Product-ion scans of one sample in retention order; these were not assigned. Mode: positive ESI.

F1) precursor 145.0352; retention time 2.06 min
- above 50% of base peak: 122.0191
- 10-50%: 84.9597	121.9660
- below 10%: 97.0075	126.9550	104.0084	102.9701	78.9971

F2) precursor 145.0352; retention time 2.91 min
- above 50% of base peak: 122.0191
- 10-50%: 121.9661	84.9597
- below 10%: 97.0076	62.9293	118.0649	120.9646	104.0084	126.9556	103.9555

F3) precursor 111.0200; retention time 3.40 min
- above 50% of base peak: 88.0043	70.9581
- 10-50%: 70.9420	69.9342	97.0094	88.9685	87.0040	89.0019	88.9523	55.9349

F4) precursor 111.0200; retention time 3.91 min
- above 50% of base peak: 88.0042	70.9581
- 10-50%: 97.0095	87.0040	88.9684	70.9420	69.9343	89.0019	98.0073
- below 10%: 55.9348

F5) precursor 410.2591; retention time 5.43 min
- above 50% of base peak: 410.2591
- below 10%: 269.1356	336.7812

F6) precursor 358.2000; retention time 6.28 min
- above 50% of base peak: 335.1885
- 10-50%: 317.1776	353.2001
- below 10%: 336.1947	56.9653

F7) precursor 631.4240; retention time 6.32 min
- above 50% of base peak: 335.1888	317.1782
- 10-50%: 353.1977
- below 10%: 336.1902	329.8984	184.0725	93.0699	95.0851	67.0544	203.2098

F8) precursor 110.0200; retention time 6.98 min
- above 50% of base peak: 87.0040
- 10-50%: 67.0545	77.9988	88.0041
- below 10%: 96.0091	97.0093	81.0698	72.9372	90.9476	86.0064

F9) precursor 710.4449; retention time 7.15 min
- above 50% of base peak: 184.0731
- 10-50%: 308.1418	311.2563	309.1506	327.1600	86.0965
- below 10%: 382.1808	252.0794	536.5338	55.9348

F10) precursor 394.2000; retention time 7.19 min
- above 50% of base peak: 371.1868	353.1767
- 10-50%: 335.1657	229.0527
- below 10%: 66.9204

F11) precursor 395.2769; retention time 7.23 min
- above 50% of base peak: 84.9596	377.2003	395.2758
- below 10%: 213.0446	378.2003	102.9698	250.2284	189.1152	353.8771	95.0855

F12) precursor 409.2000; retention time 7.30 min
- above 50% of base peak: 335.1662
- 10-50%: 333.1506	336.1689
- below 10%: 331.1343	72.9374	283.1135	237.0568	409.2032	334.1642	90.9478

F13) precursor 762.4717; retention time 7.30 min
- above 50% of base peak: 335.1660
- 10-50%: 334.1575	336.1677
- below 10%: 184.0730	337.2733	378.1848	333.1464	376.1953	72.9372	332.1413

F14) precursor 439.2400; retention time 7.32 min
- above 50% of base peak: 319.1939	337.2042
- 10-50%: 320.1970
- below 10%: 393.2305	338.2069	89.0596	71.0492	133.0859	277.2145	311.2001

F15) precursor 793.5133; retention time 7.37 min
- above 50% of base peak: 319.1938	337.2046
- 10-50%: 393.2307	439.2368	184.0728
- below 10%: 338.2083	320.1962	764.5344	86.0969	394.2316

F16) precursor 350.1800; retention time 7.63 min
- above 50% of base peak: 309.1502	327.1612	307.1348
- 10-50%: 305.1185	310.1529	308.1409
- below 10%: 350.1770	90.9477	72.9375	325.1453

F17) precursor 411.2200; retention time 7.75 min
- above 50% of base peak: 337.1817	355.1926
- 10-50%: 335.1659	338.1847	333.1509
- below 10%: 146.9738	356.1961	336.1672	72.9373	411.2187

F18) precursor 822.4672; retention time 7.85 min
- above 50% of base peak: 327.2264
- 10-50%: 88.9974	430.1754	328.2325
- below 10%: 162.9073	184.0735	444.1549	822.4683	62.9822	325.2121

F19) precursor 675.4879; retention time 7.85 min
- above 50% of base peak: 319.1943	337.2044	339.2190
- 10-50%: 321.2092
- below 10%: 320.1984	338.2069	182.1278	593.3721	327.0245	341.0047

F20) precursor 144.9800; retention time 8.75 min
- above 50% of base peak: 121.9660
- 10-50%: 62.9294	103.9554
- below 10%: 144.9819

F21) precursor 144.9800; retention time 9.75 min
- above 50% of base peak: 121.9660
- 10-50%: 62.9294	103.9554
- below 10%: 144.9819

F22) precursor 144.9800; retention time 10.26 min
- above 50% of base peak: 121.9660
- 10-50%: 62.9294	103.9554
- below 10%: 144.9821

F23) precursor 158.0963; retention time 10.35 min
- above 50% of base peak: 158.0963
- 10-50%: 90.9765
- below 10%: 117.9591	102.0912	125.9966

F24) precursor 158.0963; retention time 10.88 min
- above 50% of base peak: 158.0961
- 10-50%: 90.9765
- below 10%: 117.9603

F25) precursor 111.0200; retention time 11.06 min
- above 50% of base peak: 70.0654
- 10-50%: 81.0110

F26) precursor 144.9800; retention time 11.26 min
- above 50% of base peak: 121.9660
- 10-50%: 62.9294	103.9555
- below 10%: 144.9820

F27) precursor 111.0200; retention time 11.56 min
- above 50% of base peak: 70.0653

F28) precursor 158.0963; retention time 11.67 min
- above 50% of base peak: 158.0962
- 10-50%: 90.9765
- below 10%: 102.0910	117.9592	78.9581	83.0501	87.9792	52.9601

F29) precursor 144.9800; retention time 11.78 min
- above 50% of base peak: 121.9660
- 10-50%: 62.9294	103.9555
- below 10%: 144.9820

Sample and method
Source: Mus musculus
Instrument: Q Exactive
This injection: material: adrenal gland; method: C18 reverse phase, positive ESI, Q Exactive; extract: methanol-water (1:1); sex: female
Data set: ABX 3D Mouse Plates 17-21
Keywords: Antibiotics, mouse models
